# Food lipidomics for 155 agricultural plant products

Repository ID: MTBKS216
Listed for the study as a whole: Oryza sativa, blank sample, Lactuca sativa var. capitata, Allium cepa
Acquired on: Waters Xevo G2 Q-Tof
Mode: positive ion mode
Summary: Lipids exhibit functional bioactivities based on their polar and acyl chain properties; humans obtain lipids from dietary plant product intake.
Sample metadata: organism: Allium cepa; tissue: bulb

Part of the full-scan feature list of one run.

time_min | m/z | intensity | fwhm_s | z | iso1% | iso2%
6.82 | 858.675 | 6.2e2 | 1 | - | - | -
6.82 | 241.210 | 2.8e2 | 2 | - | - | -
6.83 | 118.087 | 4.8e2 | 4 | - | - | -
6.83 | 689.478 | 4.3e2 | 2 | - | - | -
6.83 | 689.505 | 5.3e2 | 3 | - | - | -
6.83 | 859.698 | 5.3e2 | 2 | - | - | -
6.83 | 760.595 | 4.9e2 | 2 | 1 | 34 | -
6.83 | 895.723 | 4.0e2 | 2 | - | - | -
6.83 | 915.793 | 2.9e2 | 2 | - | - | -
6.83 | 869.728 | 2.8e2 | 3 | 1 | 52 | -
6.83 | 784.581 | 5.0e2 | 2 | - | - | -
6.84 | 241.204 | 5.9e2 | 1 | - | - | -
6.84 | 207.161 | 5.3e2 | 3 | - | - | -
6.84 | 786.592 | 4.3e2 | 5 | - | - | -
6.84 | 129.103 | 3.7e2 | 5 | - | - | -
6.84 | 1034.827 | 2.8e2 | 2 | - | - | -
6.85 | 279.158 | 3.2e2 | 2 | - | - | -
6.85 | 874.644 | 2.8e2 | 2 | - | - | -
6.85 | 1039.778 | 3.4e2 | 1 | - | - | -
6.85 | 573.489 | 2.8e2 | 1 | - | - | -
6.86 | 696.652 | 6.2e2 | 5 | - | - | -
6.86 | 392.293 | 5.8e2 | 3 | - | - | -
6.86 | 907.251 | 3.7e2 | 3 | 1 | 92 | -
6.86 | 907.786 | 3.6e2 | 2 | - | - | -
6.86 | 369.352 | 3.1e2 | 3 | - | - | -
6.86 | 913.755 | 2.6e2 | 3 | - | - | -
6.86 | 873.594 | 3.0e2 | 2 | - | - | -
6.87 | 906.773 | 6.7e2 | 4 | - | - | -
6.87 | 872.700 | 4.9e2 | 1 | - | - | -
6.87 | 671.465 | 4.2e2 | 2 | - | - | -
6.87 | 689.494 | 3.7e2 | 2 | - | - | -
6.87 | 864.634 | 4.9e2 | 2 | - | - | -
6.87 | 714.502 | 3.2e2 | 3 | - | - | -
6.88 | 927.776 | 4.4e2 | 2 | - | - | -
6.89 | 760.577 | 4.9e2 | 2 | - | - | -
6.89 | 689.486 | 4.2e2 | 1 | - | - | -
6.89 | 865.623 | 2.6e2 | 2 | - | - | -
6.90 | 713.488 | 3.3e2 | 3 | - | - | -
6.90 | 279.162 | 3.3e2 | 2 | - | - | -
6.90 | 573.477 | 3.0e2 | 3 | - | - | -
6.90 | 1063.861 | 3.9e2 | 3 | - | - | -
6.90 | 660.588 | 2.9e2 | 1 | - | - | -
6.90 | 575.495 | 2.7e2 | 1 | - | - | -
6.91 | 933.814 | 4.9e2 | 3 | 1 | 90 | -
6.91 | 413.265 | 3.9e2 | 2 | - | - | -
6.91 | 409.381 | 7.8e2 | 2 | - | - | -
6.91 | 891.801 | 7.5e2 | 2 | - | - | -
6.91 | 855.752 | 6.3e2 | 2 | - | - | -
6.91 | 932.788 | 6.6e2 | 4 | - | - | -
6.91 | 689.495 | 6.3e2 | 2 | - | - | -
6.91 | 691.507 | 4.0e2 | 1 | - | - | -
6.91 | 872.708 | 3.5e2 | 2 | - | - | -
6.91 | 783.580 | 2.7e2 | 4 | - | - | -
6.92 | 931.826 | 5.7e2 | 2 | - | - | -
6.92 | 662.598 | 5.0e2 | 1 | - | - | -
6.92 | 760.587 | 3.2e2 | 2 | - | - | -
6.92 | 758.561 | 2.7e2 | 3 | - | - | -
6.93 | 690.510 | 6.3e2 | 2 | - | - | -
6.93 | 892.788 | 5.0e2 | 2 | - | - | -
6.93 | 712.491 | 4.9e2 | 9 | - | - | -
6.93 | 671.457 | 3.8e2 | 4 | - | - | -
6.93 | 933.795 | 3.0e2 | 3 | - | - | -
6.94 | 1062.854 | 6.7e2 | 2 | - | - | -
6.94 | 872.724 | 2.9e2 | 4 | - | - | -
6.94 | 191.072 | 3.2e2 | 2 | - | - | -
6.94 | 954.795 | 4.1e2 | 2 | - | - | -
6.94 | 171.151 | 3.8e2 | 2 | - | - | -
6.94 | 129.100 | 3.0e2 | 2 | - | - | -
6.95 | 710.472 | 4.5e2 | 3 | - | - | -
6.95 | 786.608 | 3.0e2 | 3 | - | - | -
6.95 | 782.582 | 2.9e2 | 3 | - | - | -
6.95 | 190.968 | 4.4e2 | 1 | - | - | -
6.95 | 167.033 | 4.2e2 | 3 | - | - | -
6.96 | 931.817 | 3.7e2 | 3 | - | - | -
6.96 | 847.264 | 4.0e2 | 2 | - | - | -
6.96 | 895.728 | 3.9e2 | 4 | - | - | -
6.96 | 882.766 | 2.8e2 | 2 | - | - | -
6.96 | 892.799 | 2.8e2 | 3 | - | - | -
6.97 | 188.960 | 6.2e2 | 5 | - | - | -
6.97 | 689.491 | 4.7e2 | 6 | - | - | -
6.97 | 953.784 | 4.5e2 | 2 | - | - | -
6.97 | 856.739 | 8.9e2 | 4 | - | - | -
6.97 | 871.573 | 7.9e2 | 5 | 1 | 85 | -
6.97 | 190.953 | 7.6e2 | 3 | - | - | -
6.97 | 847.302 | 6.3e2 | 2 | 1 | 72 | 57
6.97 | 167.038 | 4.2e2 | 4 | - | - | -
6.97 | 714.517 | 3.7e2 | 4 | - | - | -
6.97 | 671.468 | 3.6e2 | 2 | - | - | -
6.97 | 870.674 | 2.9e2 | 2 | - | - | -
6.98 | 710.488 | 5.4e2 | 2 | - | - | -
6.98 | 171.147 | 4.9e2 | 4 | - | - | -
6.98 | 209.084 | 3.1e2 | 1 | - | - | -
6.99 | 716.517 | 5.6e2 | 1 | - | - | -
6.99 | 957.822 | 5.4e2 | 4 | - | - | -
6.99 | 871.551 | 4.4e2 | 3 | - | - | -
6.99 | 872.582 | 5.6e2 | 2 | - | - | -
6.99 | 693.448 | 5.1e2 | 2 | - | - | -
7.00 | 118.091 | 2.9e2 | 2 | - | - | -
7.00 | 873.571 | 2.9e2 | 2 | - | - | -
7.00 | 881.735 | 4.1e2 | 2 | - | - | -
7.00 | 693.463 | 4.1e2 | 2 | - | - | -
7.00 | 409.381 | 3.0e2 | 2 | - | - | -
7.01 | 722.664 | 7.6e2 | 4 | - | - | -
7.01 | 847.291 | 7.1e2 | 2 | - | - | -
7.01 | 279.159 | 5.4e2 | 2 | - | - | -
7.01 | 690.509 | 4.4e2 | 3 | 1 | 49 | -
7.01 | 760.571 | 3.8e2 | 4 | 1 | 35 | -
7.01 | 891.801 | 2.9e2 | 2 | - | - | -
7.01 | 723.653 | 4.3e2 | 2 | - | - | -
7.01 | 392.288 | 3.9e2 | 2 | - | - | -
7.01 | 695.450 | 3.2e2 | 3 | - | - | -
7.01 | 683.605 | 3.6e2 | 3 | - | - | -
7.02 | 573.495 | 3.0e2 | 5 | - | - | -
7.02 | 690.500 | 7.8e2 | 7 | - | - | -
7.02 | 689.502 | 5.2e2 | 3 | - | - | -
7.02 | 712.505 | 3.8e2 | 2 | - | - | -
7.03 | 881.757 | 6.0e2 | 4 | 1 | 58 | -
7.03 | 1082.930 | 4.6e2 | 1 | - | - | -
7.03 | 1065.897 | 3.6e2 | 2 | - | - | -
7.03 | 111.117 | 3.6e2 | 2 | - | - | -
7.04 | 147.931 | 7.6e2 | 2 | - | - | -
7.04 | 711.487 | 3.4e2 | 2 | - | - | -
7.04 | 688.487 | 9.2e2 | 2 | - | - | -
7.04 | 871.572 | 7.3e2 | 2 | - | - | -
7.04 | 190.953 | 5.9e2 | 2 | - | - | -
7.04 | 1038.852 | 4.5e2 | 3 | - | - | -
7.04 | 575.540 | 4.0e2 | 2 | - | - | -
7.04 | 1066.861 | 2.8e2 | 2 | - | - | -
7.05 | 1082.904 | 3.4e2 | 2 | - | - | -
7.05 | 694.451 | 3.4e2 | 2 | - | - | -
7.05 | 111.092 | 3.2e2 | 1 | - | - | -
7.05 | 392.277 | 2.7e2 | 2 | - | - | -
7.05 | 1038.837 | 3.7e2 | 2 | - | - | -
7.05 | 392.298 | 2.9e2 | 2 | - | - | -
7.05 | 1065.829 | 2.8e2 | 3 | - | - | -
7.05 | 158.156 | 2.7e2 | 3 | - | - | -
7.05 | 171.153 | 2.6e2 | 3 | - | - | -
7.06 | 917.771 | 5.1e2 | 3 | - | - | -
7.06 | 782.558 | 2.6e2 | 1 | - | - | -
7.06 | 912.754 | 2.8e2 | 2 | - | - | -
7.07 | 1064.843 | 8.4e2 | 2 | - | - | -
7.07 | 689.492 | 6.4e2 | 4 | - | - | -
7.07 | 618.551 | 6.3e2 | 2 | 1 | 17 | -
7.07 | 916.804 | 6.0e2 | 2 | - | - | -
7.07 | 712.468 | 3.0e2 | 3 | - | - | -
7.07 | 914.775 | 5.5e2 | 1 | - | - | -
7.07 | 575.524 | 3.8e2 | 4 | - | - | -
7.07 | 279.163 | 3.2e2 | 2 | - | - | -
7.07 | 131.033 | 3.2e2 | 2 | - | - | -
7.07 | 241.195 | 2.8e2 | 1 | - | - | -
7.08 | 760.583 | 4.9e2 | 2 | - | - | -
7.08 | 693.462 | 4.2e2 | 4 | - | - | -
7.08 | 813.662 | 3.7e2 | 2 | - | - | -
7.08 | 295.225 | 2.9e2 | 3 | - | - | -
7.09 | 694.442 | 3.3e2 | 1 | - | - | -
7.09 | 693.430 | 2.9e2 | 1 | - | - | -
7.09 | 279.159 | 3.8e2 | 2 | - | - | -
7.09 | 1468.024 | 3.5e2 | 4 | - | - | -
7.10 | 397.382 | 5.4e2 | 3 | - | - | -
7.10 | 338.341 | 4.9e2 | 6 | - | - | -
7.10 | 871.737 | 4.8e2 | 2 | - | - | -
7.11 | 171.149 | 6.3e2 | 3 | - | - | -
7.11 | 710.477 | 3.9e2 | 2 | - | - | -
7.11 | 758.561 | 3.5e2 | 6 | - | - | -
7.12 | 397.375 | 4.2e2 | 2 | - | - | -
7.13 | 872.590 | 4.8e2 | 1 | - | - | -
7.13 | 1467.020 | 3.2e2 | 5 | - | - | -
7.13 | 279.162 | 3.1e2 | 3 | - | - | -
7.13 | 188.954 | 8.6e2 | 2 | - | - | -
7.13 | 714.516 | 3.6e2 | 1 | - | - | -
7.14 | 812.639 | 4.1e2 | 3 | - | - | -
7.14 | 427.378 | 2.8e2 | 3 | - | - | -
7.14 | 1090.885 | 5.0e2 | 3 | - | - | -
7.14 | 198.162 | 2.6e2 | 6 | - | - | -
7.15 | 710.469 | 6.7e2 | 1 | - | - | -
7.15 | 1083.906 | 2.9e2 | 4 | - | - | -
7.15 | 857.540 | 9.6e2 | 3 | - | - | -
7.15 | 1081.884 | 6.1e2 | 4 | 1 | 94 | -
7.16 | 749.617 | 3.9e2 | 2 | - | - | -
7.16 | 891.734 | 9.2e2 | 2 | - | - | -
7.16 | 769.673 | 6.0e2 | 1 | - | - | -
7.16 | 338.342 | 5.1e2 | 5 | - | - | -
7.16 | 279.157 | 4.8e2 | 4 | - | - | -
7.16 | 752.630 | 4.6e2 | 3 | - | - | -
7.17 | 872.575 | 7.1e2 | 4 | - | - | -
7.17 | 1066.889 | 5.1e2 | 2 | - | - | -
7.17 | 693.452 | 4.5e2 | 3 | - | - | -
7.17 | 190.958 | 8.7e2 | 9 | - | - | -
7.17 | 171.146 | 4.4e2 | 1 | - | - | -
7.17 | 1092.883 | 4.3e2 | 2 | - | - | -
7.17 | 1466.983 | 4.2e2 | 2 | - | - | -
7.17 | 695.465 | 3.5e2 | 3 | - | - | -
7.17 | 1086.840 | 3.4e2 | 5 | - | - | -
7.17 | 169.134 | 3.3e2 | 2 | - | - | -
7.17 | 889.775 | 7.3e2 | 5 | - | - | -
7.17 | 392.288 | 4.4e2 | 2 | - | - | -
7.17 | 808.678 | 3.9e2 | 2 | - | - | -
7.18 | 167.038 | 5.3e2 | 2 | - | - | -
7.18 | 930.798 | 6.3e2 | 2 | - | - | -
7.18 | 897.748 | 3.9e2 | 3 | - | - | -
